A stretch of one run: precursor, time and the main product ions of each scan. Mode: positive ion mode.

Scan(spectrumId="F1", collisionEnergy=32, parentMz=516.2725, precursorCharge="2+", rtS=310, mass=[507.267,129.102,507.767,332.193,102.055,84.044,84.081,140.071,261.156,86.096], rel_int=[100,65,49,43,37,34,31,28,25,25])

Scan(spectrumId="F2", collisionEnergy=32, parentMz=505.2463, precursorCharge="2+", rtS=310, mass=[505.247,70.065,490.217,110.072,490.550,201.123,129.102,84.081,84.044,490.885], rel_int=[100,73,70,51,47,45,41,30,29,21])

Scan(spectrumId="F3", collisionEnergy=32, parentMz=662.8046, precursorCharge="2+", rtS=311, mass=[136.076,234.109,147.077,662.807,130.050,221.092,129.102,102.055,1091.504,350.134], rel_int=[100,50,50,46,30,29,18,13,13,12])

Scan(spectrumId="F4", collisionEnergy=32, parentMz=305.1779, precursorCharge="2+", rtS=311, mass=[225.642,234.646,87.055,218.868,495.308,257.649,86.096,400.222,202.875,217.131], rel_int=[100,87,60,57,50,37,36,34,30,29])

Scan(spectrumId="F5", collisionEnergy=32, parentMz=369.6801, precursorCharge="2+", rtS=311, mass=[347.685,136.087,291.143,95.060,348.186,164.082,110.071,175.119,291.644,531.289], rel_int=[100,75,67,38,33,25,19,15,15,13])

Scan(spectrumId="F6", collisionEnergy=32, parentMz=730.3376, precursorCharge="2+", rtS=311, mass=[110.072,129.103,707.841,704.796,147.077,130.050,302.798,687.338,185.092,708.331], rel_int=[100,57,55,26,25,22,21,20,19,19])

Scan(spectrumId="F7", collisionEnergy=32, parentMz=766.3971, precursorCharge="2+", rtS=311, mass=[766.406,110.071,129.102,237.126,136.076,712.956,460.280,712.747,757.870,209.140], rel_int=[100,50,15,8,7,6,6,6,6,4])

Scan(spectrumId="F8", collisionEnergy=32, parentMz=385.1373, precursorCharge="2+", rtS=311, mass=[110.072,84.044,86.096,72.081,70.065,186.125,129.102,84.082,470.726,241.083], rel_int=[100,81,69,55,48,36,32,31,31,27])

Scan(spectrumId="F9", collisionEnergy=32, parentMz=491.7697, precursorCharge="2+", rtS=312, mass=[116.071,129.102,491.770,84.081,70.065,867.470,86.096,420.240,434.238,240.134], rel_int=[100,45,41,22,18,18,15,15,12,12])

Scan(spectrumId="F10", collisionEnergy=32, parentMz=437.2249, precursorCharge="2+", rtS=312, mass=[393.217,415.230,336.675,84.044,110.071,393.716,415.733,185.093,70.065,86.097], rel_int=[100,52,38,29,27,24,21,17,15,14])

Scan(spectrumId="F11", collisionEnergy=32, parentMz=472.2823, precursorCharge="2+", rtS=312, mass=[86.097,185.165,84.081,129.103,70.065,110.071,84.044,731.404,72.081,213.160], rel_int=[100,46,45,40,36,35,23,21,17,16])

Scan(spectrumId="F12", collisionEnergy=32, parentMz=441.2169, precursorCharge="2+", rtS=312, mass=[441.217,70.065,129.102,120.081,231.113,84.081,312.166,110.071,235.119,207.124], rel_int=[100,46,42,35,31,29,27,25,21,15])

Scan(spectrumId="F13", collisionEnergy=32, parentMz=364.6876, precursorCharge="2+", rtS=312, mass=[70.065,87.055,185.056,229.155,499.297,88.040,441.184,341.687,307.653,483.200], rel_int=[100,36,29,29,21,19,13,13,12,12])

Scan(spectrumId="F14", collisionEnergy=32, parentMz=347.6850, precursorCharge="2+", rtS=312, mass=[347.685,291.143,136.087,95.060,164.082,110.072,291.646,70.065,531.288,175.119], rel_int=[100,58,54,30,21,18,13,12,11,10])

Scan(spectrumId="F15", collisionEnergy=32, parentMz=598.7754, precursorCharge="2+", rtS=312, mass=[136.076,110.071,129.102,221.093,84.081,532.259,496.714,84.045,86.097,598.773], rel_int=[100,57,32,22,21,19,19,19,18,17])

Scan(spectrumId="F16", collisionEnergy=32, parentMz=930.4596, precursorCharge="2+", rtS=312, mass=[930.456,766.859,1532.672,187.144,767.348,215.139,197.129,921.947,921.451,1533.670], rel_int=[100,9,6,5,4,4,4,3,3,3])

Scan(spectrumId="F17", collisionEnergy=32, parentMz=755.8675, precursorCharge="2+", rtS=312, mass=[755.869,129.102,110.071,747.353,746.867,261.156,216.098,332.194,157.097,295.142], rel_int=[100,10,7,6,6,4,3,3,3,3])

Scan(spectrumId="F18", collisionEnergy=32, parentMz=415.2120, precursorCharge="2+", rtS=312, mass=[110.071,129.103,227.139,86.097,84.081,156.077,393.217,454.926,201.124,404.979], rel_int=[100,43,40,40,38,36,29,28,22,21])

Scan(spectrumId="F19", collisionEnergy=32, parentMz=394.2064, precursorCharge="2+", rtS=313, mass=[110.071,84.045,84.081,201.123,129.103,86.097,372.220,70.066,120.081,156.078], rel_int=[100,67,67,52,47,43,29,24,23,20])

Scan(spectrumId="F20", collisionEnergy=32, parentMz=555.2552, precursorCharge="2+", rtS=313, mass=[110.072,539.970,227.139,156.077,540.299,129.102,112.112,86.097,84.081,539.657], rel_int=[100,75,55,47,38,36,27,24,19,14])

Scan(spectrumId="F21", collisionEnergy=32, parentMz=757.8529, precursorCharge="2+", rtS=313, mass=[757.852,110.071,129.102,748.368,748.855,216.098,157.097,261.157,749.346,201.123], rel_int=[100,24,22,17,16,7,6,6,6,5])

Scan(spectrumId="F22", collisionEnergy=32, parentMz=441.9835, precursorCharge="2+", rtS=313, mass=[70.065,129.102,120.081,84.081,231.113,110.071,312.167,235.119,207.124,204.134], rel_int=[100,90,71,66,64,51,45,43,30,28])

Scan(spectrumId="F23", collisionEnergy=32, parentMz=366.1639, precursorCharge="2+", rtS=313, mass=[72.081,110.072,335.169,129.102,186.124,442.216,156.077,86.096,131.081,392.683], rel_int=[100,79,74,74,50,48,47,46,42,41])

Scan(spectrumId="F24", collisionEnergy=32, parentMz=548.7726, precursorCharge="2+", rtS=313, mass=[186.124,548.773,110.072,156.077,214.118,883.424,669.331,396.275,86.096,169.098], rel_int=[100,96,90,36,33,30,24,24,23,21])

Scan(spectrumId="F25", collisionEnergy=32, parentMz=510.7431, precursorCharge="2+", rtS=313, mass=[510.744,110.072,86.097,84.081,129.102,84.044,120.081,462.218,439.214,501.744], rel_int=[100,45,30,22,19,16,14,14,10,9])

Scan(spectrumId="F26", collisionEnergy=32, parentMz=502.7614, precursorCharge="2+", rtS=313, mass=[129.102,260.197,84.081,86.096,240.134,215.139,389.240,371.229,502.760,147.113], rel_int=[100,54,28,26,21,12,10,10,8,7])

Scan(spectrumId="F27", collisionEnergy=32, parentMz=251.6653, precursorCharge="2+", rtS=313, mass=[86.097,129.102,240.134,371.230,389.240,84.081,69.070,222.123,258.145,260.199], rel_int=[100,64,35,14,14,12,10,7,6,6])

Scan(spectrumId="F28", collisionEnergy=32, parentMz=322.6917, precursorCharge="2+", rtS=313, mass=[313.686,110.071,314.188,156.077,322.693,257.642,332.224,114.103,429.278,304.681], rel_int=[100,75,35,27,25,11,10,10,8,7])

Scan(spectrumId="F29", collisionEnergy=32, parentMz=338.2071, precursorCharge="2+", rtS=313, mass=[329.202,338.208,110.071,329.704,306.199,166.087,320.196,120.081,156.077,297.194], rel_int=[100,44,43,34,22,18,16,15,10,9])

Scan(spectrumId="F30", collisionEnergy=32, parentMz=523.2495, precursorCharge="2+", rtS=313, mass=[629.264,406.207,207.098,189.087,120.066,363.662,839.403,406.707,515.222,183.149], rel_int=[100,94,64,53,49,35,35,28,21,20])

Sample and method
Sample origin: Homo sapiens
Acquired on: Thermo Q Exactive HF-X Orbitrap
Run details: clinical group: low semen quality; material: seminal plasma; birth outcome: Not-live birth; seminal quality: LSQ; chromatography: Reversed phase; Acquity UPLC HSS T3 C18 (100 x 2.1mm, 1.8um)
Project: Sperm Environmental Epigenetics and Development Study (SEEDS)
